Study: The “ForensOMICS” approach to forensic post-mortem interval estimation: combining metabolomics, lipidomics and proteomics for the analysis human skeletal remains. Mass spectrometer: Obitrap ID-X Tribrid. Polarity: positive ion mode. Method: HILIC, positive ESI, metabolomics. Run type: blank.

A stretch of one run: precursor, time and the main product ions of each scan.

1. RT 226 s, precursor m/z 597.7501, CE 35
    89.0594 Th / 100
    133.0857 Th / 53
    213.9641 Th / 24
    196.8439 Th / 23
    237.2096 Th / 23
    411.8185 Th / 23
    115.1116 Th / 21
    368.9451 Th / 20
    131.0641 Th / 19
    222.0130 Th / 19

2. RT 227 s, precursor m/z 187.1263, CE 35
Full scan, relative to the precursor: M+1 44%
    88.0213 Th / 100
    118.9670 Th / 73
    119.9748 Th / 41
    83.0853 Th / 32
    141.9824 Th / 31
    152.9193 Th / 24
    104.8895 Th / 24

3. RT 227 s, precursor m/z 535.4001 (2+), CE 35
    133.0854 Th / 100
    173.4606 Th / 54
    177.1116 Th / 49
    491.4295 Th / 40
    471.7965 Th / 32
    835.1219 Th / 30
    573.5199 Th / 28
    488.7161 Th / 27
    980.7935 Th / 27
    563.7093 Th / 26

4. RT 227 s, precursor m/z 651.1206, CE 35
    133.0854 Th / 100
    89.0594 Th / 99
    87.0439 Th / 47
    177.1112 Th / 40
    80.9528 Th / 35
    423.7525 Th / 33
    422.7914 Th / 32
    248.1848 Th / 31
    117.9459 Th / 31
    110.1167 Th / 31

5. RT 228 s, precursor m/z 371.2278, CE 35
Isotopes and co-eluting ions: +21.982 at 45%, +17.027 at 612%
    89.0594 Th / 100
    133.0859 Th / 52
    71.0852 Th / 39
    225.1483 Th / 33

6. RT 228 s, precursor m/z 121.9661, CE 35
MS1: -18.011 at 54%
    93.0569 Th / 100
    94.0646 Th / 99
    62.0423 Th / 76

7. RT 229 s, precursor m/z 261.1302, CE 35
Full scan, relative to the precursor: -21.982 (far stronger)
    261.1295 Th / 100
    151.0816 Th / 78
    83.9336 Th / 70
    95.0994 Th / 66
    178.9073 Th / 60
    59.0344 Th / 58
    77.0430 Th / 56

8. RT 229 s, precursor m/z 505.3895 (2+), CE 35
    173.4563 Th / 100
    133.0855 Th / 58
    177.1117 Th / 41
    362.2219 Th / 39
    173.4658 Th / 34
    221.1380 Th / 24
    591.3571 Th / 13
    635.3835 Th / 12
    848.9772 Th / 12
    503.3083 Th / 12

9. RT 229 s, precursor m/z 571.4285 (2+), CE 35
    133.0855 Th / 100
    177.1119 Th / 45
    173.4590 Th / 22
    1078.0332 Th / 15
    221.1388 Th / 13
    1060.6825 Th / 13
    199.1248 Th / 13
    117.0903 Th / 12
    470.1721 Th / 11
    424.3288 Th / 11

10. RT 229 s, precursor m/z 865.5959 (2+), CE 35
    173.4624 Th / 100
    173.4533 Th / 22
    548.2687 Th / 16
    1651.5486 Th / 15
    676.9141 Th / 14
    432.0650 Th / 13
    316.8604 Th / 13
    277.1009 Th / 13
    362.1250 Th / 13
    477.5768 Th / 12

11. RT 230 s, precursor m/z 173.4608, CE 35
    132.0370 Th / 100
    119.9995 Th / 98
    52.0556 Th / 89
    65.0251 Th / 89
    67.0950 Th / 80

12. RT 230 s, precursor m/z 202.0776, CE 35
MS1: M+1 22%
    202.0771 Th / 100
    93.0905 Th / 4
    195.8241 Th / 3
    79.1135 Th / 3
    186.9190 Th / 3
    155.8574 Th / 3
    111.9062 Th / 3
    120.9737 Th / 3

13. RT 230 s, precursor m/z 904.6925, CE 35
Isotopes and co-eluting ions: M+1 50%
    888.6691 Th / 100
    887.7578 Th / 99
    133.0857 Th / 89
    678.5922 Th / 88
    348.9990 Th / 85
    459.7808 Th / 83
    200.9183 Th / 76
    97.9362 Th / 43

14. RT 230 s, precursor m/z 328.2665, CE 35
    93.0363 Th / 100
    98.9840 Th / 73
    89.0595 Th / 49
    75.0258 Th / 43
    117.0729 Th / 40
    304.2296 Th / 36
    283.1741 Th / 28
    133.0856 Th / 28
    208.9903 Th / 23
    307.7069 Th / 21

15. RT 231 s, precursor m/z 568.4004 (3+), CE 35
    551.4504 Th / 100
    147.3557 Th / 66
    177.1118 Th / 59
    173.4570 Th / 40
    1467.1588 Th / 38
    147.3734 Th / 37
    147.3821 Th / 37
    147.3649 Th / 36
    147.3474 Th / 35
    451.2823 Th / 35

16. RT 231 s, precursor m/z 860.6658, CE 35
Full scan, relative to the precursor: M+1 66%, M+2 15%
    844.6451 Th / 100
    133.0853 Th / 72
    460.5002 Th / 70
    301.1281 Th / 66
    187.9153 Th / 64
    350.2015 Th / 62
    120.8696 Th / 50
    133.1226 Th / 46

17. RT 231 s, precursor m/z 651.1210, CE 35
    89.0594 Th / 100
    133.0855 Th / 62
    177.1115 Th / 30
    173.0302 Th / 27
    155.9929 Th / 23
    645.0235 Th / 22
    238.0910 Th / 21
    392.7715 Th / 21
    117.0905 Th / 21

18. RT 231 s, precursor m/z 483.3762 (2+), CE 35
    173.4635 Th / 100
    173.4541 Th / 52
    133.0854 Th / 34
    177.1117 Th / 23
    221.1377 Th / 17
    379.8392 Th / 17
    618.9488 Th / 14
    176.8586 Th / 14
    419.3186 Th / 14
    285.0785 Th / 13

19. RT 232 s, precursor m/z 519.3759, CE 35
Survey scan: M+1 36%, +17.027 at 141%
    89.0593 Th / 100
    133.0855 Th / 70
    87.0372 Th / 38
    300.1374 Th / 37
    77.0691 Th / 37
    231.8767 Th / 34
    84.9819 Th / 33

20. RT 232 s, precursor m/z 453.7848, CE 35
    89.0596 Th / 100
    85.1003 Th / 79
    260.0032 Th / 76
    136.1541 Th / 76
    105.8663 Th / 75

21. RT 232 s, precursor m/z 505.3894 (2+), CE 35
    173.4625 Th / 100
    133.0854 Th / 71
    177.1118 Th / 41
    173.4536 Th / 23
    221.1372 Th / 20
    503.3058 Th / 18
    362.2233 Th / 17
    908.1145 Th / 14
    301.1405 Th / 14
    255.7753 Th / 14

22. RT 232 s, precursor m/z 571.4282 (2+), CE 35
    173.4585 Th / 100
    133.0854 Th / 77
    177.1118 Th / 40
    173.4686 Th / 22
    428.7629 Th / 20
    221.1380 Th / 17
    173.4493 Th / 16
    440.1840 Th / 13
    221.6400 Th / 13
    429.2652 Th / 13

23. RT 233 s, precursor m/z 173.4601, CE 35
    173.4568 Th / 100
    155.9896 Th / 10
    151.4147 Th / 10
    163.6960 Th / 9
    67.8010 Th / 9
    67.6128 Th / 9
    57.3071 Th / 9
    161.9638 Th / 8
    57.2171 Th / 8
    77.6003 Th / 8

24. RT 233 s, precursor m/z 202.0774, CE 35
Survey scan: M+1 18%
    202.0773 Th / 100
    102.0910 Th / 4
    152.1801 Th / 3
    77.0476 Th / 3

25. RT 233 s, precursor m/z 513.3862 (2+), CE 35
    173.4560 Th / 100
    173.4654 Th / 44
    133.0855 Th / 35
    1021.4648 Th / 17
    548.3341 Th / 17
    460.7285 Th / 16
    578.8787 Th / 16
    455.6480 Th / 15
    255.4111 Th / 14
    176.1506 Th / 14

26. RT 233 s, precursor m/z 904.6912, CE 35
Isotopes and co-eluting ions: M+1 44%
    133.0855 Th / 100
    766.1202 Th / 71
    496.2710 Th / 67
    294.8272 Th / 67
    308.1818 Th / 59
    336.9865 Th / 59
    230.8647 Th / 54
    209.7671 Th / 53
    276.7501 Th / 51
    329.7008 Th / 51

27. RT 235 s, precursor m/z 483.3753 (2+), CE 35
    173.4594 Th / 100
    133.0854 Th / 47
    283.1731 Th / 25
    177.1116 Th / 20
    438.3667 Th / 16
    246.9120 Th / 15
    192.2196 Th / 15
    236.6266 Th / 15
    190.2110 Th / 15
    272.6637 Th / 14

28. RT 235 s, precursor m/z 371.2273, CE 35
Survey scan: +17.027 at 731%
    89.0592 Th / 100
    133.0857 Th / 58
    112.1360 Th / 51
    61.8878 Th / 49

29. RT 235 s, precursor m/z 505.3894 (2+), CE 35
    173.4601 Th / 100
    133.0854 Th / 66
    177.1118 Th / 28
    362.2220 Th / 17
    547.3306 Th / 14
    389.1481 Th / 11
    300.4119 Th / 11
    903.1547 Th / 10
    586.5579 Th / 10
    221.1381 Th / 10

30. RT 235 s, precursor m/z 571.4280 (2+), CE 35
    133.0854 Th / 100
    173.4633 Th / 82
    177.1113 Th / 38
    173.4539 Th / 33
    428.7635 Th / 22
    199.1251 Th / 19
    117.0904 Th / 16
    935.3887 Th / 14
    221.1384 Th / 14
    304.0095 Th / 14
